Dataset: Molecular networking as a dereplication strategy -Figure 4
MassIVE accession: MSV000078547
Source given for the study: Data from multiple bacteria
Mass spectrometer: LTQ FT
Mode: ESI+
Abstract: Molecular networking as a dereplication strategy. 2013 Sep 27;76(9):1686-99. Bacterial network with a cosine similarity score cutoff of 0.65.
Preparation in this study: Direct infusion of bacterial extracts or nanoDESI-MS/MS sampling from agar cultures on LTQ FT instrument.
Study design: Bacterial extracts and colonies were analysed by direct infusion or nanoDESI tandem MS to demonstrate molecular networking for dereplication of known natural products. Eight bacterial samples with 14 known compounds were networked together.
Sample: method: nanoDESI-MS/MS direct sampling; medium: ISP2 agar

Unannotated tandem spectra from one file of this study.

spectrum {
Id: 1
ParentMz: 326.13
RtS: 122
peak_mz  Abund
126.97  14
144.91  45
156.07  7
162.84  100
211.03  8
213.11  5
225.22  5
232.92  7
235.13  5
241.08  6
250.99  6
262.84  5
264.21  7
264.97  8
267.08  5
267.94  6
270.86  64
279.09  11
280.11  10
280.98  7
282.10  5
288.73  88
295.07  12
296.97  5
307.00  79
308.04  44
309.09  14
316.12  17
}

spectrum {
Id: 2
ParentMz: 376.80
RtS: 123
peak_mz  Abund
140.07  5
196.85  5
214.02  4
229.07  9
229.94  53
242.95  100
244.03  6
245.03  4
246.94  5
259.07  4
261.09  6
262.15  5
276.18  6
285.00  7
285.58  11
286.79  4
315.97  7
316.87  6
332.08  7
339.19  11
340.12  5
341.09  6
357.13  24
358.03  48
358.98  58
360.14  14
366.57  5
367.30  11
}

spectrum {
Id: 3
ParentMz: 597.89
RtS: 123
peak_mz  Abund
305.16  5
323.15  62
323.68  5
324.20  11
337.19  23
338.19  9
341.19  21
342.17  5
351.18  15
352.19  4
355.19  10
369.21  6
426.02  4
426.68  3
579.20  100
580.27  28
}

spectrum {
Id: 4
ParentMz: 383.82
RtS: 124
peak_mz  Abund
202.92  100
268.09  3
293.10  3
322.80  6
338.06  7
365.00  12
366.04  11
}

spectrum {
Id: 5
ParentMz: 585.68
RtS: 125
peak_mz  Abund
323.18  9
324.15  9
342.14  5
368.15  7
385.12  55
386.14  9
425.09  27
426.17  5
439.13  25
440.17  5
467.16  74
468.20  25
469.29  6
485.15  13
495.28  4
508.27  7
525.14  15
527.09  4
532.24  12
533.40  3
541.21  9
549.21  9
550.18  24
551.17  6
566.32  41
567.32  61
568.24  100
569.19  27
}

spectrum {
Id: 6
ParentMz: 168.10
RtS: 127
peak_mz  Abund
94.95  6
106.93  8
108.91  6
119.92  9
120.98  54
122.01  4
123.03  6
123.94  9
124.99  7
125.85  100
126.83  10
138.99  11
141.01  4
143.62  10
148.95  39
149.90  48
150.94  15
151.94  49
155.78  4
}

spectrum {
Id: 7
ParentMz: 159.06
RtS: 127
peak_mz  Abund
69.96  19
74.02  16
90.88  8
98.84  9
101.95  8
106.88  32
112.00  90
113.01  22
113.92  100
114.97  48
115.99  11
116.88  15
129.91  5
130.98  6
131.93  20
139.94  9
140.96  22
141.99  8
}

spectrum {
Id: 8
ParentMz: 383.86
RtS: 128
peak_mz  Abund
202.89  100
292.68  4
322.82  5
337.98  13
365.02  11
366.06  7
}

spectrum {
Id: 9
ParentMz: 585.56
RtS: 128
peak_mz  Abund
323.12  7
324.18  13
341.09  5
342.24  4
368.05  5
385.13  48
386.16  8
425.12  23
426.28  5
439.10  25
440.12  6
467.10  65
468.16  25
469.19  4
485.16  10
495.20  5
508.20  5
525.25  14
532.18  10
539.09  7
541.22  8
549.25  8
550.22  25
551.27  5
566.29  39
567.24  47
568.24  100
569.23  26
}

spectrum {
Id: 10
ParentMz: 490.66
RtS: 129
peak_mz  Abund
147.94  100
175.10  9
319.43  3
339.08  3
346.88  4
354.11  4
360.04  4
399.82  4
443.96  3
471.27  12
472.13  24
473.15  12
}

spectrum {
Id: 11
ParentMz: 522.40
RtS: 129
peak_mz  Abund
178.87  11
179.90  4
298.36  6
324.89  40
338.07  13
341.04  6
342.09  10
342.83  13
349.87  6
350.79  9
354.02  24
360.07  4
374.94  8
375.95  22
431.07  5
431.93  10
460.99  5
461.88  8
463.00  4
476.11  7
477.00  5
485.55  6
486.53  100
487.06  11
503.12  26
504.10  28
505.00  39
506.04  8
}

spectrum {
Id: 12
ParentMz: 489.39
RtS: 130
peak_mz  Abund
266.01  16
267.09  11
284.07  70
285.09  100
286.15  6
316.95  7
326.84  17
342.04  6
360.02  13
373.19  6
388.24  10
398.06  5
398.65  8
407.16  8
428.37  6
429.51  6
430.31  7
442.99  9
444.09  11
445.06  10
453.34  6
456.02  6
459.14  6
460.10  7
470.19  49
471.23  81
472.19  17
479.26  10
}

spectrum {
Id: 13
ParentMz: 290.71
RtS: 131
peak_mz  Abund
159.10  5
161.00  21
175.07  7
199.94  100
200.83  5
214.98  6
219.06  24
230.85  14
243.99  5
246.08  3
262.87  4
272.01  42
273.05  15
280.88  22
281.69  3
}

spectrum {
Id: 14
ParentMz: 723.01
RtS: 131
peak_mz  Abund
380.06  16
380.97  13
407.08  7
440.13  7
440.92  21
527.16  8
550.39  8
560.93  11
576.05  13
585.63  8
593.25  7
601.98  7
607.40  9
623.18  100
623.99  9
631.89  7
661.86  14
676.00  9
676.56  7
677.10  10
677.87  12
678.91  12
685.92  9
693.41  7
703.41  30
704.24  75
705.22  26
706.13  12
}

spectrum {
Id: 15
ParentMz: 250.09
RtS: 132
peak_mz  Abund
188.92  100
189.93  20
202.87  6
230.93  16
231.99  10
}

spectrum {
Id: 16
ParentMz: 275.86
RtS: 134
peak_mz  Abund
117.91  41
128.92  5
130.03  10
146.04  15
147.01  61
157.93  13
175.16  4
181.06  4
190.79  12
194.06  7
206.87  18
213.14  4
215.00  6
228.94  8
230.02  8
230.91  7
232.08  5
233.06  4
239.08  4
240.04  9
245.03  4
248.08  9
256.96  100
258.02  79
259.02  43
266.06  8
266.97  10
267.64  4
}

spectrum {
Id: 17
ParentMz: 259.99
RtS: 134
peak_mz  Abund
104.05  4
105.11  8
118.13  5
122.75  5
143.99  6
161.01  5
169.55  41
170.46  4
171.02  5
174.99  8
178.20  42
178.78  15
189.02  6
190.72  5
198.93  5
213.03  44
214.14  19
214.96  7
222.92  4
229.49  41
230.04  20
230.62  6
241.03  28
242.04  42
243.02  12
250.61  100
251.15  64
251.75  21
}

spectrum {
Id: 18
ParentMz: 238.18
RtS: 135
peak_mz  Abund
109.99  8
123.07  11
133.06  9
146.06  39
150.94  16
164.03  6
165.88  26
166.96  14
176.91  22
177.91  9
178.96  13
190.93  19
191.89  23
193.07  18
194.01  18
195.00  50
196.88  8
201.01  19
202.02  10
202.96  9
209.04  44
209.91  15
211.05  10
219.02  48
219.97  100
220.94  64
222.00  16
228.96  14
}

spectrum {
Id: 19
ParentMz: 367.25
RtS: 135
peak_mz  Abund
184.91  4
202.93  98
203.94  100
204.91  19
250.95  4
275.97  6
276.97  5
305.03  7
305.95  46
306.95  13
320.87  4
322.02  4
331.16  8
336.14  5
347.97  60
349.02  30
350.04  7
358.35  3
}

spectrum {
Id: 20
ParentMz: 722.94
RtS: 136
peak_mz  Abund
338.09  7
380.04  12
380.96  11
440.10  10
441.01  20
523.13  7
527.06  9
542.16  10
548.12  6
575.05  14
576.14  8
585.42  7
602.05  9
606.22  8
607.04  6
622.41  9
623.22  100
661.31  9
662.18  8
663.74  7
675.46  10
677.30  14
686.17  7
703.31  42
704.16  60
705.12  27
706.44  10
709.17  9
}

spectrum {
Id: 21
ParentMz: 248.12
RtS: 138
peak_mz  Abund
85.91  5
117.94  100
118.99  4
130.07  6
132.96  4
146.97  11
147.96  8
184.08  3
186.94  4
188.88  38
200.96  15
202.01  4
202.91  7
211.05  6
212.05  5
219.01  5
221.01  4
228.97  70
229.98  47
230.95  20
238.28  3
}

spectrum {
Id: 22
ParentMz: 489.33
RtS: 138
peak_mz  Abund
266.08  12
267.09  23
284.04  59
285.12  100
286.07  6
326.11  7
327.03  15
358.98  7
360.04  16
373.20  7
388.03  14
421.05  8
427.93  8
429.04  12
430.13  6
442.97  11
444.06  7
445.00  12
452.29  8
453.24  7
456.16  7
458.05  7
460.18  8
470.14  70
471.19  86
472.17  17
473.17  6
479.25  8
}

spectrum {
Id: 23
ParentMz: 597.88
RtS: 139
peak_mz  Abund
305.10  5
323.17  65
324.19  12
337.17  24
338.17  10
341.13  19
342.22  5
351.19  17
352.32  5
355.24  6
369.17  6
416.85  8
426.04  12
426.88  5
506.94  4
507.63  3
524.01  6
550.92  5
579.28  100
580.31  30
}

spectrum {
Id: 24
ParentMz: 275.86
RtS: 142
peak_mz  Abund
117.94  42
129.05  9
129.97  11
145.99  12
146.92  73
157.99  21
174.99  4
184.94  5
186.00  6
190.83  15
194.18  4
206.95  21
213.11  4
215.07  7
216.01  5
228.97  8
229.95  7
231.99  5
232.87  4
238.99  4
239.98  9
246.66  6
248.00  6
257.00  100
257.97  55
259.04  41
265.52  4
266.29  10
}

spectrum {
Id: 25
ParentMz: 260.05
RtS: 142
peak_mz  Abund
103.95  6
105.00  10
118.03  8
122.76  6
129.86  7
132.03  7
144.05  6
169.46  34
170.20  19
171.05  6
175.02  12
178.25  36
178.96  6
188.98  9
199.03  6
200.05  13
212.97  55
214.00  18
214.90  15
216.14  6
229.44  40
230.23  16
240.96  44
242.01  59
242.98  19
250.48  79
251.20  100
252.10  10
}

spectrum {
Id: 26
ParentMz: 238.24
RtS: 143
peak_mz  Abund
110.08  6
123.08  7
127.96  6
140.00  5
146.01  19
149.05  6
150.98  14
165.94  21
167.06  9
176.92  21
178.99  9
191.01  16
192.01  19
192.90  19
193.86  13
194.99  39
201.07  15
201.97  10
208.32  6
209.04  30
209.89  12
211.00  12
214.69  6
218.96  35
219.95  100
220.91  61
221.93  18
229.60  6
}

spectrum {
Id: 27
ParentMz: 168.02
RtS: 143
peak_mz  Abund
94.93  8
106.98  8
108.94  5
119.95  9
121.00  57
122.08  4
123.00  6
123.97  9
124.96  6
125.83  100
126.83  8
138.93  14
139.96  3
143.72  9
148.99  51
149.98  52
150.97  9
152.00  6
155.50  4
}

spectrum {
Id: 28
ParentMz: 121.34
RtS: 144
peak_mz  Abund
73.92  3
75.01  12
79.05  9
93.05  100
93.99  8
103.00  19
105.04  14
109.79  5
112.10  5
}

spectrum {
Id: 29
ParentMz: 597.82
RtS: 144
peak_mz  Abund
305.14  5
323.12  65
324.16  12
337.18  24
338.18  8
341.19  23
342.18  5
351.18  17
352.23  5
355.18  8
369.17  5
416.98  3
426.11  6
426.64  6
578.27  4
579.26  100
580.26  26
}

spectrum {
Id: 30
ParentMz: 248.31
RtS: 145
peak_mz  Abund
86.05  4
117.96  100
118.99  7
129.97  6
132.92  4
147.02  8
147.96  7
188.92  89
201.03  14
201.95  3
202.95  7
210.96  7
211.98  5
218.93  4
228.99  70
230.01  43
230.98  28
231.99  4
}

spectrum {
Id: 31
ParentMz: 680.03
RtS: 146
peak_mz  Abund
336.98  100
338.06  50
364.08  22
499.00  90
500.01  15
507.08  52
507.65  41
508.17  30
508.87  30
527.04  34
528.10  22
532.04  15
533.07  14
534.02  22
536.08  50
537.34  26
542.98  22
561.18  22
588.51  15
606.01  54
619.08  17
632.47  20
633.00  28
633.89  15
660.08  28
660.89  35
661.43  21
662.10  48
}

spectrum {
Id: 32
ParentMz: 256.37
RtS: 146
peak_mz  Abund
88.07  7
101.96  14
115.99  7
123.95  24
130.11  8
139.91  6
156.00  9
158.01  10
165.06  18
166.96  8
172.13  6
185.03  9
186.13  7
194.09  11
195.02  44
195.98  52
196.99  30
209.04  6
210.05  6
211.00  15
211.99  10
213.07  11
214.06  10
237.02  23
238.04  77
239.00  100
240.03  7
246.48  7
}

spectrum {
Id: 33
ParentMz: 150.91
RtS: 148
peak_mz  Abund
93.05  7
103.95  8
106.96  4
109.01  4
109.89  100
127.85  31
131.95  10
132.96  80
134.96  3
}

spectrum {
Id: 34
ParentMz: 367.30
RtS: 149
peak_mz  Abund
140.02  4
185.02  4
202.95  100
203.90  94
204.96  20
236.91  3
251.13  4
275.19  3
275.99  4
276.57  4
277.16  3
305.00  9
305.97  49
307.11  12
320.08  5
320.84  4
331.08  6
336.15  3
348.02  62
349.10  24
350.16  10
}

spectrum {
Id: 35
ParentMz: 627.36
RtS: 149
peak_mz  Abund
333.22  4
351.27  37
352.22  43
353.26  7
365.26  4
366.16  9
369.22  12
370.17  17
384.21  4
385.19  5
467.08  8
543.05  3
581.00  5
608.28  100
609.23  21
610.35  5
}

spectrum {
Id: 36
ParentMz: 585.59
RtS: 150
peak_mz  Abund
323.20  12
324.18  20
341.17  4
342.19  6
368.13  5
385.16  50
386.12  8
425.10  24
426.08  6
439.15  26
440.15  5
467.13  73
468.16  26
469.12  6
485.14  13
508.21  7
525.15  9
527.07  4
532.23  12
539.10  4
541.17  9
549.25  7
550.25  27
551.22  4
566.23  50
567.20  60
568.20  100
569.20  28
}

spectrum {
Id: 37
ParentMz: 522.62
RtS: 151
peak_mz  Abund
178.86  10
179.93  4
180.94  6
324.89  67
338.08  15
342.02  13
342.88  17
350.64  6
351.50  6
354.02  30
360.07  5
360.99  4
374.77  5
375.99  27
392.01  4
430.96  4
431.87  11
448.35  5
461.03  7
475.94  9
477.03  7
485.13  5
486.35  100
486.88  60
503.14  23
504.12  33
504.95  47
506.06  11
}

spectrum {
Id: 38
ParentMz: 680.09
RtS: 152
peak_mz  Abund
336.96  81
338.04  66
364.18  15
426.05  13
499.04  100
500.11  22
507.09  48
507.67  70
508.46  57
527.06  22
528.07  22
533.05  18
533.98  34
536.06  32
537.21  23
543.01  19
550.12  13
561.15  26
588.66  15
589.25  12
597.21  15
605.12  18
605.97  46
632.88  44
634.03  21
660.28  18
661.18  55
662.13  32
}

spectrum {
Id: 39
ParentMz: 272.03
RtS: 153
peak_mz  Abund
127.97  25
156.02  7
158.02  14
165.93  14
182.04  6
183.11  5
191.01  9
194.06  7
195.06  6
200.99  61
210.97  24
212.00  21
213.00  13
215.12  6
224.90  48
225.95  8
226.97  17
228.01  42
229.01  22
236.12  8
237.12  8
240.58  5
241.99  11
243.02  5
253.00  86
253.99  100
254.99  37
262.95  37
}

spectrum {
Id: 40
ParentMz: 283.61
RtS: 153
peak_mz  Abund
134.17  3
151.88  30
153.97  41
161.96  4
183.61  3
191.96  16
192.53  48
193.08  7
213.06  4
222.97  7
224.11  3
236.94  8
238.98  7
241.04  5
246.95  15
254.96  4
264.98  100
266.01  22
266.95  5
273.56  26
274.15  11
}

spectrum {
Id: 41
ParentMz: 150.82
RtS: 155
peak_mz  Abund
92.95  8
103.88  7
106.98  4
109.00  3
109.93  90
127.82  32
131.95  11
132.94  100
}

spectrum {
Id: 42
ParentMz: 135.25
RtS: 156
peak_mz  Abund
73.05  6
78.93  4
86.00  8
87.95  45
88.95  19
91.02  7
92.06  8
93.07  12
104.97  9
105.94  54
106.98  36
108.08  3
115.90  100
116.95  35
117.94  6
118.91  24
123.31  4
}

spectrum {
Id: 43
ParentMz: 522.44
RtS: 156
peak_mz  Abund
178.84  40
270.23  12
298.34  15
324.76  58
338.06  35
342.98  21
350.69  13
351.56  12
353.98  52
360.05  19
361.06  11
376.05  57
392.06  15
423.09  12
431.30  11
432.56  11
460.95  15
462.92  13
475.95  16
477.03  20
478.09  12
485.83  11
486.33  36
486.90  64
503.00  58
503.99  100
504.99  94
506.02  28
}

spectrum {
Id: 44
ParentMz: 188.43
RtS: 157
peak_mz  Abund
111.95  31
128.90  74
129.98  7
142.99  5
153.93  14
170.00  12
170.99  24
171.98  100
}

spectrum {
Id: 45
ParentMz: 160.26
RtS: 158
peak_mz  Abund
56.99  4
60.03  5
69.96  24
70.95  5
98.86  5
99.93  6
100.93  11
103.08  4
104.99  14
111.96  8
113.06  50
113.97  22
114.96  100
115.95  23
117.06  18
117.94  8
119.13  9
129.00  4
130.93  30
131.91  88
133.01  11
136.97  5
140.99  22
141.97  39
142.95  7
143.93  6
147.74  4
150.80  6
}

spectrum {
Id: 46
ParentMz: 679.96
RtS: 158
peak_mz  Abund
336.04  20
337.01  97
338.07  44
498.18  16
499.02  100
507.11  52
507.65  54
508.20  49
508.96  28
527.07  50
528.14  24
531.08  17
532.01  20
533.10  18
534.02  15
536.08  33
537.20  26
543.09  22
549.09  16
561.25  18
588.70  14
605.16  16
606.01  42
632.84  53
634.00  20
660.14  28
661.20  46
662.17  27
}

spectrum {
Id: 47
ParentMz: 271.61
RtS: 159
peak_mz  Abund
127.97  16
139.02  3
152.04  3
157.99  16
165.98  10
183.02  3
190.91  7
193.91  3
201.01  21
210.02  4
211.00  37
211.95  19
212.96  6
224.92  51
225.94  5
226.91  11
228.03  33
229.03  16
236.04  5
237.10  6
241.01  8
242.01  3
242.97  3
253.00  100
253.98  69
255.05  10
261.84  4
262.93  10
}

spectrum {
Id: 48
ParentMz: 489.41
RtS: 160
peak_mz  Abund
266.04  12
267.03  12
284.06  65
285.06  100
286.13  12
288.15  6
309.05  6
318.41  7
326.88  12
338.10  9
343.03  7
359.98  15
373.17  7
374.20  6
388.13  10
389.20  6
398.19  7
399.10  8
400.06  5
428.04  7
429.00  7
442.92  7
445.09  6
452.18  6
470.09  43
471.19  77
472.20  27
479.88  6
}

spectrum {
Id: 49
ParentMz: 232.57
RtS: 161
peak_mz  Abund
118.07  4
126.01  3
130.12  5
146.97  4
157.07  4
171.97  14
172.96  7
185.94  35
187.00  10
187.96  100
189.03  6
203.75  11
204.90  3
208.94  4
211.44  14
213.44  5
214.01  52
214.95  41
215.97  4
219.98  3
222.44  4
}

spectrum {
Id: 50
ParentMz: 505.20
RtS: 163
peak_mz  Abund
163.03  8
189.11  6
251.05  7
333.08  5
343.14  5
354.06  6
358.03  7
359.09  6
360.04  5
364.96  24
373.06  5
374.95  7
376.02  7
386.99  7
389.14  6
414.17  6
414.94  10
443.26  6
444.03  9
444.92  8
458.02  6
458.97  11
460.13  9
461.08  7
469.13  6
486.08  49
487.17  100
488.14  30
}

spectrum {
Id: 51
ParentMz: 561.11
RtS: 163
peak_mz  Abund
219.02  9
243.17  15
319.18  19
338.01  12
339.06  16
353.96  23
361.20  13
376.13  8
389.82  9
392.12  14
398.97  15
414.96  13
440.96  24
443.21  19
470.98  11
490.05  10
499.88  19
500.73  42
501.91  17
514.89  19
516.21  18
517.03  12
517.67  9
530.11  8
533.19  9
542.00  58
543.08  100
544.18  59
}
